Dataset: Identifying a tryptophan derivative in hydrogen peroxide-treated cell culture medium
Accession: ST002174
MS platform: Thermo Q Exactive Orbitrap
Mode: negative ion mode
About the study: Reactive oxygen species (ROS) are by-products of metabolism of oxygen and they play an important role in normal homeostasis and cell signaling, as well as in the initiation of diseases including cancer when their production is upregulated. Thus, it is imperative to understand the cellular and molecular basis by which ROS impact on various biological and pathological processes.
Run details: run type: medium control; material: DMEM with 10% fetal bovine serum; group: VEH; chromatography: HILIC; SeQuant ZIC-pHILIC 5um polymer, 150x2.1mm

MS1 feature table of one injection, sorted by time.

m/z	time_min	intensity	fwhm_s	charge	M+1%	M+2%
612.643	25.76	2.0e4	17	-	-	-
254.863	25.78	1.7e5	28	-	-	-
84.008	25.78	1.2e5	156	-	-	-
420.800	25.78	1.2e5	21	-	-	-
210.881	25.78	9.6e4	18	-	-	-
430.740	25.78	7.4e4	18	-	-	-
360.798	25.78	5.7e4	24	-	-	-
190.882	25.78	5.6e4	30	-	-	-
100.964	25.78	4.4e4	30	-	-	-
242.895	25.78	4.2e4	16	-	-	-
179.929	25.78	4.1e4	20	-	-	-
221.890	25.78	3.6e4	27	-	-	-
476.728	25.78	3.2e4	23	-	-	-
258.884	25.78	3.1e4	30	-	-	-
188.902	25.78	2.9e4	24	-	-	-
202.901	25.78	2.8e4	18	-	-	-
296.824	25.78	2.7e4	17	-	-	-
256.870	25.78	2.5e4	17	-	-	-
116.890	25.78	2.5e4	8	-	-	-
212.879	25.78	2.4e4	21	-	-	-
232.892	25.78	2.4e4	24	-	-	-
574.687	25.78	2.3e4	14	-	-	-
674.644	25.78	1.9e4	18	-	-	-
282.888	25.80	1.3e5	26	-	-	-
156.951	25.80	8.0e4	27	-	-	-
294.852	25.80	6.1e4	23	1	22	-
117.954	25.80	5.7e4	42	-	-	-
158.936	25.80	4.4e4	36	-	-	-
117.027	25.80	3.5e4	12	-	-	-
256.861	25.80	2.4e4	25	-	-	-
144.953	25.80	2.3e4	28	-	-	-
284.886	25.80	2.3e4	19	-	-	-
205.832	25.80	2.1e4	237	-	-	-
93.018	25.82	6.9e4	10	-	-	-
236.928	25.82	4.8e4	17	-	-	-
140.005	25.82	4.5e4	18	-	-	-
139.945	25.82	4.0e4	16	-	-	-
222.891	25.82	2.2e4	24	-	-	-
156.919	25.82	2.2e4	14	-	-	-
176.938	25.82	2.0e4	30	-	-	-
236.796	25.84	4.4e4	14	-	-	-
95.968	25.84	3.8e4	20	-	-	-
98.966	25.84	3.7e4	17	-	-	-
198.855	25.84	3.4e4	16	-	-	-
198.956	25.84	3.3e4	23	-	-	-
72.957	25.84	2.4e4	12	-	-	-
134.924	25.84	2.2e4	26	-	-	-
160.912	25.86	6.8e4	16	-	-	-
91.039	25.88	1.4e5	12	-	-	-
96.002	25.88	3.7e4	26	-	-	-
116.982	25.90	1.5e5	9	-	-	-
160.986	25.90	7.0e4	21	-	-	-
94.963	25.90	4.9e4	21	-	-	-
161.944	25.90	2.3e4	46	-	-	-
116.936	25.95	9.1e4	12	-	-	-
91.029	25.97	2.0e4	23	-	-	-
116.981	25.99	9.6e4	11	-	-	-
91.005	25.99	2.9e4	17	-	-	-
203.834	25.99	2.2e4	256	-	-	-
91.039	26.01	1.4e5	13	-	-	-
92.024	26.01	5.3e4	69	-	-	-
93.018	26.04	6.1e4	8	-	-	-
93.018	26.13	6.4e4	5	-	-	-
93.018	26.20	6.7e4	7	-	-	-
94.997	26.20	3.9e4	17	-	-	-
98.966	26.20	3.2e4	11	-	-	-
278.878	26.20	2.6e4	18	-	-	-
326.852	26.22	3.6e4	18	-	-	-
91.005	26.22	2.5e4	15	-	-	-
270.893	26.22	1.9e4	28	-	-	-
238.889	26.25	5.0e4	36	-	-	-
101.980	26.27	2.0e4	38	-	-	-
174.908	26.29	2.0e4	22	-	-	-
91.039	26.31	1.4e5	22	-	-	-
93.018	26.34	6.3e4	7	-	-	-
244.906	26.34	5.9e4	28	-	-	-
196.931	26.34	2.7e4	35	-	-	-
278.882	26.36	1.9e4	39	-	-	-
310.878	26.38	2.7e4	37	-	-	-
118.008	26.41	6.6e4	136	-	-	-
93.018	26.45	6.2e4	6	-	-	-
98.966	26.50	3.4e4	25	-	-	-
93.018	26.55	6.5e4	18	-	-	-
146.965	26.59	1.5e5	89	-	-	-
114.935	26.62	8.3e4	22	-	-	-
194.952	26.62	4.2e4	32	-	-	-
95.985	26.66	3.1e4	30	-	-	-
114.935	26.73	7.4e4	26	-	-	-
98.966	26.78	3.1e4	14	-	-	-
94.997	26.80	4.3e4	28	-	-	-
91.006	26.80	2.2e4	17	-	-	-
93.018	26.89	6.4e4	14	-	-	-
94.963	26.92	4.4e4	7	-	-	-
91.037	26.92	2.7e4	26	-	-	-
194.939	26.94	2.1e4	40	-	-	-
194.952	26.96	4.7e4	29	-	-	-
91.005	27.22	2.8e4	49	-	-	-
93.018	27.29	6.3e4	6	-	-	-
98.966	27.29	3.8e4	26	-	-	-
174.954	27.31	3.2e4	36	-	-	-
194.939	27.38	2.5e4	44	-	-	-
93.018	27.42	6.8e4	7	-	-	-
98.966	27.45	3.5e4	10	-	-	-
93.018	27.49	7.0e4	11	-	-	-
114.935	27.54	8.6e4	23	-	-	-
154.946	27.61	1.0e5	114	-	-	-
118.008	27.61	6.3e4	22	-	-	-
115.075	27.63	5.3e4	79	-	-	-
194.952	27.66	4.6e4	22	-	-	-
294.904	27.66	2.1e4	144	-	-	-
114.935	27.68	8.0e4	31	-	-	-
174.954	27.68	3.2e4	11	-	-	-
93.018	27.70	6.7e4	6	-	-	-
92.024	27.77	4.6e4	83	-	-	-
94.997	27.77	4.3e4	8	-	-	-
93.018	27.79	6.3e4	6	-	-	-
106.040	27.82	1.2e5	67	-	-	-
174.954	27.93	2.9e4	13	-	-	-
91.005	27.98	2.6e4	24	-	-	-
174.954	28.00	2.7e4	11	-	-	-
194.939	28.05	2.2e4	94	-	-	-
83.024	28.16	5.9e4	75	-	-	-
114.935	28.21	7.4e4	30	-	-	-
174.954	28.26	2.8e4	11	-	-	-
93.018	28.28	6.1e4	6	-	-	-
94.997	28.28	2.8e4	10	-	-	-
98.966	28.30	3.6e4	54	-	-	-
174.954	28.40	2.8e4	7	-	-	-
92.024	28.46	4.1e4	15	-	-	-
174.954	28.53	2.8e4	11	-	-	-
118.008	28.56	6.9e4	39	-	-	-
93.018	28.58	7.0e4	11	-	-	-
94.975	28.58	1.9e4	15	-	-	-
83.024	28.60	6.0e4	43	-	-	-
93.018	28.67	6.2e4	18	-	-	-
174.954	28.67	2.9e4	11	-	-	-
114.935	28.81	7.3e4	11	-	-	-
98.966	28.81	4.0e4	36	-	-	-
94.997	28.88	3.9e4	50	-	-	-
174.954	28.93	2.9e4	20	-	-	-
114.936	29.00	6.1e4	22	-	-	-
93.018	29.09	6.2e4	14	-	-	-
114.936	29.11	6.1e4	21	-	-	-
98.966	29.14	3.5e4	6	-	-	-
93.018	29.18	7.0e4	29	-	-	-
174.954	29.18	2.8e4	7	-	-	-
94.975	29.34	2.0e4	18	-	-	-
91.039	29.37	1.6e5	30	1	3	-
174.954	29.39	2.8e4	35	-	-	-
114.936	29.44	6.2e4	25	-	-	-
98.966	29.44	3.9e4	11	-	-	-
194.939	29.48	2.2e4	40	-	-	-
91.029	29.51	2.1e4	17	-	-	-
98.966	29.57	4.0e4	8	-	-	-
94.997	29.62	3.1e4	18	-	-	-
93.018	29.67	7.4e4	18	-	-	-
114.936	29.69	5.3e4	32	-	-	-
91.039	29.74	1.6e5	24	-	-	-
174.954	29.76	2.5e4	8	-	-	-
91.005	29.78	2.8e4	62	-	-	-
114.936	29.85	5.2e4	18	-	-	-
